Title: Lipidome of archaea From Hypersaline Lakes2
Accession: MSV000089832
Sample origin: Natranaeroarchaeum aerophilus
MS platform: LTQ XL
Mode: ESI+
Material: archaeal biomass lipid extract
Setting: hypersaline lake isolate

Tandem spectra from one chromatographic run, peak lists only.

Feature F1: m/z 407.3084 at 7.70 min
<mz>360.1956 361.2154</mz>
<abundance>1000 239</abundance>

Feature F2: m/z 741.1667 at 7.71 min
<mz>207.2136 225.1053 310.2845 338.1311 356.1047 357.1293 369.2046 383.9875 385.1061 451.1853 493.1949 495.2368 511.0466 517.2975 529.1589 563.2393 579.2430 581.1747 647.1400 649.2906 663.3416 669.3087 681.1970 682.1967 683.0838 686.5649 687.2815 703.3622 704.5547 705.3099 706.3777 721.2087 722.3636 723.2346 724.2973 739.2938</mz>
<abundance>59 189 78 70 172 79 63 339 115 54 74 58 76 122 129 154 71 239 62 54 80 84 145 147 102 68 282 111 105 427 65 252 295 1000 255 130</abundance>

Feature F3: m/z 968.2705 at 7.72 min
<mz>224.9767 296.9907 331.9313 371.9940 670.1314 671.1658 780.1535 781.2908 892.5574 893.1793 894.1531 950.2426</mz>
<abundance>231 73 118 62 183 44 1000 340 47 302 115 44</abundance>

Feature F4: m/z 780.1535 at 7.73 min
<mz>158.0217 319.2345 337.0760 453.9391 455.1133 456.0543 481.9679 483.0878 739.1380 752.1116 753.0938</mz>
<abundance>117 74 360 747 93 57 1000 171 41 309 106</abundance>

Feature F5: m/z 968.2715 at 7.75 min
<mz>224.9732 297.0527 332.0567 371.9805 670.0181 780.1959 781.2337 893.2034 894.1792 950.3604</mz>
<abundance>223 62 126 64 173 1000 288 308 113 40</abundance>

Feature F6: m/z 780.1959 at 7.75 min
<mz>158.0443 319.3156 337.2227 338.2877 395.1359 412.1652 454.1447 455.2200 481.9639 483.1035 752.2206 753.2200</mz>
<abundance>115 64 374 43 54 52 735 81 1000 161 388 58</abundance>

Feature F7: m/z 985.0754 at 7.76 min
<mz>250.1815 319.1716 322.2739 323.3872 406.2684 415.2816 507.3660 531.8857 560.5949 598.4683 599.0936 601.3932 614.3021 615.2615 647.9582 673.0615 676.6356 714.3598 739.2308 792.9849 793.9452 823.9752 825.2370 827.4950 844.6778 889.2090 918.3452 925.7243 946.5660 947.8627 965.3438 966.2685 967.4260 968.4399 972.5665 982.4885</mz>
<abundance>137 126 644 110 145 201 148 199 184 140 257 176 165 222 179 170 119 141 226 213 121 120 136 151 149 151 117 120 111 258 200 214 397 1000 303 206</abundance>

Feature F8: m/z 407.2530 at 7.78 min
<mz>360.1960 361.1822</mz>
<abundance>1000 228</abundance>

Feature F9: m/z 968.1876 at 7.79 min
<mz>224.9763 296.9469 332.0047 371.9706 669.9831 780.1465 781.2305 893.2178 894.1901 950.3643</mz>
<abundance>226 67 125 55 184 1000 206 328 56 48</abundance>

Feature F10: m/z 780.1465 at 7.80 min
<mz>158.0615 319.2305 337.1794 454.0800 455.1456 481.9535 483.0473 752.0485 753.2424</mz>
<abundance>76 72 306 621 92 1000 113 311 85</abundance>

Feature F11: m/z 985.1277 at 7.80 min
<mz>233.1040 290.7238 299.3178 319.2839 321.3187 322.3264 323.1678 328.2520 329.2851 368.2549 386.4702 406.1052 415.4202 424.9237 444.3788 483.3346 558.2859 596.3046 601.1518 609.8989 618.6804 672.2892 681.8564 696.7144 730.4737 770.8593 783.5765 789.0136 849.8637 906.0466 945.4651 951.4915 967.1008 968.2444 982.4372 983.1924</mz>
<abundance>100 148 77 202 124 348 56 145 76 59 55 100 149 62 105 56 68 56 251 66 57 96 76 67 87 73 79 80 64 96 77 58 60 1000 185 360</abundance>

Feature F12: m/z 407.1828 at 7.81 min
<mz>360.1493 361.1275</mz>
<abundance>1000 264</abundance>

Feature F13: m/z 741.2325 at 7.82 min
<mz>221.0423 225.1207 310.2051 338.3402 355.2787 356.0661 356.9959 369.1811 384.1501 385.1035 447.0972 493.1404 495.2247 511.1533 513.1392 517.0897 529.2239 549.1329 563.2736 581.1994 649.3652 665.3173 669.2910 681.1028 682.0939 683.2620 687.2540 703.2051 704.3491 705.3189 706.3212 721.2381 722.4386 723.3055 724.2771 739.2766</mz>
<abundance>63 198 83 101 91 195 60 92 402 123 76 63 61 119 62 100 136 67 211 295 61 67 100 149 209 172 294 86 61 575 141 364 408 1000 325 140</abundance>

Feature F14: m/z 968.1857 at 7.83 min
<mz>224.9619 296.8886 331.9754 371.9232 670.1083 780.1800 781.2763 892.5605 893.1911 894.1743</mz>
<abundance>217 80 128 71 191 1000 261 48 309 110</abundance>

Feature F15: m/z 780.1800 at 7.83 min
<mz>158.1084 173.9339 337.0946 338.2126 394.9869 454.0619 455.1508 481.9741 482.9262 751.6803 752.2809 753.2350</mz>
<abundance>81 41 296 54 59 706 113 1000 133 145 191 72</abundance>

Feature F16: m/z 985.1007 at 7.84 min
<mz>233.2137 262.0243 270.1406 291.1500 319.1988 322.2705 328.2764 357.3554 366.7335 387.2044 406.4099 415.2602 444.5123 503.3364 531.7003 558.2731 560.5595 599.3956 616.5399 618.5820 647.6288 730.4177 734.7584 762.6301 763.8335 764.4368 844.3015 910.0643 947.5151 948.1177 948.9445 965.3338 966.4590 968.1526 982.2460 983.2492</mz>
<abundance>103 131 121 245 166 729 358 433 156 108 162 107 189 144 170 138 319 122 133 185 171 116 220 144 414 91 87 136 129 108 105 220 312 1000 217 305</abundance>

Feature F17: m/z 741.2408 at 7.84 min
<mz>207.0967 225.0210 310.1882 338.2442 339.2795 356.0115 357.0415 369.2697 383.9675 385.0768 511.3150 517.1963 529.2369 545.3188 563.1260 579.0322 580.1521 581.1722 635.3973 647.2270 663.2855 664.3892 681.2332 682.1649 686.6776 687.2817 688.3305 703.3863 704.3680 705.1634 706.2260 721.2947 722.3633 723.1704 724.3110 739.3405</mz>
<abundance>59 187 78 93 69 198 122 56 479 166 93 84 99 56 137 95 64 272 56 59 91 56 120 108 57 224 99 65 110 536 178 313 254 1000 271 96</abundance>

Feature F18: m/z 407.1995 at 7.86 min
<mz>360.1044 361.1421</mz>
<abundance>1000 260</abundance>

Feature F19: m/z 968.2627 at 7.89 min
<mz>225.0056 297.0066 331.9328 371.9227 670.0585 671.1663 779.6619 780.2640 781.1506 892.6055 893.2137 894.1852 950.3553</mz>
<abundance>237 81 121 70 172 55 94 1000 357 64 276 118 51</abundance>

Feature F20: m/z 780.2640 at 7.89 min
<mz>158.0793 179.1083 193.1238 253.0908 319.2034 337.2599 338.2784 394.9991 453.3758 454.1276 455.2454 480.2836 481.9622 483.0558 500.1295 751.4283 752.1785 753.0553</mz>
<abundance>111 44 48 49 45 372 96 73 53 702 140 60 1000 205 45 105 239 98</abundance>

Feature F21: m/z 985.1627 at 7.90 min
<mz>232.9213 274.9064 290.8718 320.9958 322.2491 323.2332 329.3699 343.2535 349.2386 356.9587 397.1252 403.2548 406.2291 432.7673 440.3834 464.9651 502.8939 531.7709 539.8090 589.8632 601.1075 601.9758 687.1325 688.5330 689.5041 730.0582 790.4036 831.8322 879.6431 946.5965 964.9384 965.6296 966.5616 967.7622 968.4092 983.1459</mz>
<abundance>288 188 237 183 793 248 261 143 248 137 161 168 377 209 328 180 369 185 365 177 424 213 163 160 454 192 143 144 554 337 561 249 203 1000 792 627</abundance>

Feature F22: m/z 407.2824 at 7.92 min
<mz>360.1341 361.1842</mz>
<abundance>1000 257</abundance>

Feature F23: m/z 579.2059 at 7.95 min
<mz>132.9669 177.0889 220.9909 265.0603 297.1716 309.1556 327.1690 328.1350 341.2222 342.2065 385.0609 386.0897 491.2553 492.2235 535.2812</mz>
<abundance>386 248 170 134 99 115 1000 92 380 50 821 127 256 78 168</abundance>

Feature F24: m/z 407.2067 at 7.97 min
<mz>360.1438 361.2230</mz>
<abundance>1000 266</abundance>

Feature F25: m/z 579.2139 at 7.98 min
<mz>133.0632 134.1037 177.0773 221.0183 239.1234 264.9993 283.0861 297.0993 309.1017 327.0681 328.1956 341.1255 342.2413 385.1035 386.0330 491.2309 492.2861 535.1655</mz>
<abundance>325 41 281 178 52 108 53 123 107 1000 92 347 107 638 124 257 84 161</abundance>

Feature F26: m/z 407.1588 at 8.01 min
<mz>360.1270 361.0948</mz>
<abundance>1000 267</abundance>

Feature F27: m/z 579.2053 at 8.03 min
<mz>133.1186 177.0843 220.9836 238.9769 265.0456 283.1223 297.1940 308.9382 327.0809 328.1033 341.0449 342.0831 384.9483 386.1252 447.3319 472.8218 491.1612 492.2752 535.1660 536.2748 560.7548</mz>
<abundance>427 308 279 41 86 58 156 132 1000 128 481 72 846 193 54 52 333 53 133 65 45</abundance>

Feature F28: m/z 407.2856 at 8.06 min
<mz>360.2073 361.1931</mz>
<abundance>1000 225</abundance>

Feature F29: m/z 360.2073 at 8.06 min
<mz>158.9524 344.0455</mz>
<abundance>1000 581</abundance>

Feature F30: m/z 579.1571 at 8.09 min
<mz>133.0752 176.9827 221.0278 264.9828 283.1898 297.0907 298.1082 309.1223 327.0435 328.1570 341.0283 342.2161 385.0876 385.9807 472.9516 491.2166 535.2230 536.2368 559.0194</mz>
<abundance>479 269 193 91 43 148 53 114 1000 129 400 90 846 187 41 304 141 62 44</abundance>

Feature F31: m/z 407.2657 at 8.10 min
<mz>360.1337 361.1461</mz>
<abundance>1000 263</abundance>

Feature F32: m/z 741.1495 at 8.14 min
<mz>225.0876 291.2183 310.2244 311.3146 338.2025 339.1651 356.0816 357.1171 383.9872 385.1058 406.2451 407.2739 493.1351 511.1387 517.3093 529.1003 563.2165 567.2882 579.2327 581.2443 664.6771 669.3417 681.1428 682.2695 683.2427 687.2827 688.3958 703.2054 704.3472 705.2386 706.3904 721.1700 722.1784 723.2052 724.2830 739.3047</mz>
<abundance>155 60 125 58 186 66 404 102 627 199 81 65 66 101 101 107 126 56 88 187 57 83 127 63 130 200 95 106 99 449 150 286 180 1000 333 265</abundance>

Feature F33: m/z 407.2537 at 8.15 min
<mz>360.1923 361.1549</mz>
<abundance>1000 267</abundance>

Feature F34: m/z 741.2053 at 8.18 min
<mz>206.9727 225.0587 310.2190 311.3260 338.0983 339.2415 355.3279 356.0359 357.1101 383.9889 385.1152 386.2451 406.2488 451.0481 493.2346 517.2158 545.0275 563.1249 570.2199 579.3320 581.2163 582.3566 649.3139 681.1868 682.2332 687.1401 688.3506 703.3472 704.3812 705.2361 706.2738 721.2059 722.4947 723.2491 724.2640 739.3441</mz>
<abundance>81 248 148 88 180 111 82 323 195 821 277 105 119 88 94 91 94 176 82 114 177 87 107 224 206 417 102 101 110 651 255 353 350 1000 431 184</abundance>

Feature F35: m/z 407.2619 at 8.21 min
<mz>360.2245 361.1800</mz>
<abundance>1000 223</abundance>

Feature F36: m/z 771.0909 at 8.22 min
<mz>338.3565 339.2220 340.2112 381.1483 383.1555 384.1974 385.1024 385.9567 387.0135 406.3680 495.2704 523.2017 525.5245 535.1342 552.4343 565.1210 583.1469 611.0787 659.4002 677.2745 693.1500 699.1897 700.2924 711.2261 713.2204 717.3621 733.3253 734.5582 735.2086 736.1824 751.0744 752.6432 753.3489 754.2656 768.5065 769.4658</mz>
<abundance>319 400 188 55 109 771 1000 735 152 80 58 56 53 58 63 65 214 116 57 98 54 59 57 71 84 157 71 107 420 73 159 242 651 72 56 77</abundance>

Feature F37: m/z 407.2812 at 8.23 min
<mz>360.2118 361.1421</mz>
<abundance>1000 237</abundance>

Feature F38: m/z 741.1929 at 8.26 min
<mz>209.1888 225.1603 234.7532 310.2467 311.3343 338.1631 339.2691 355.9185 357.0862 383.4575 384.0880 385.0757 386.1478 481.0549 517.2440 529.2473 563.2914 579.0358 581.2388 662.9551 664.2449 665.2678 680.8270 682.1950 683.3192 687.2813 688.2330 703.2374 704.1656 705.1730 706.2928 721.2514 722.1946 723.1988 724.3326 739.3751</mz>
<abundance>64 190 62 127 71 198 138 478 126 91 617 209 82 61 65 139 62 62 207 60 83 86 76 132 97 245 72 113 141 394 65 302 206 1000 271 225</abundance>

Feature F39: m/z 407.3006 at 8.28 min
<mz>360.1284 361.2019</mz>
<abundance>1000 261</abundance>

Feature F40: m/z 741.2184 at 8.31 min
<mz>225.1400 287.0566 310.2480 311.2389 338.2501 339.2834 355.9400 357.0355 383.9674 385.0474 406.2094 495.2250 511.1838 517.3614 529.1549 549.2991 563.1976 564.3002 579.1603 581.1802 597.2070 649.3475 663.0123 681.1342 682.2437 683.1956 687.2757 688.3821 703.0515 705.2744 706.3502 721.1445 722.2117 723.2846 724.3356 739.2861</mz>
<abundance>196 65 105 80 223 72 477 158 731 236 128 64 107 88 94 58 115 76 93 183 58 62 92 156 111 77 278 71 96 525 110 270 195 1000 309 298</abundance>
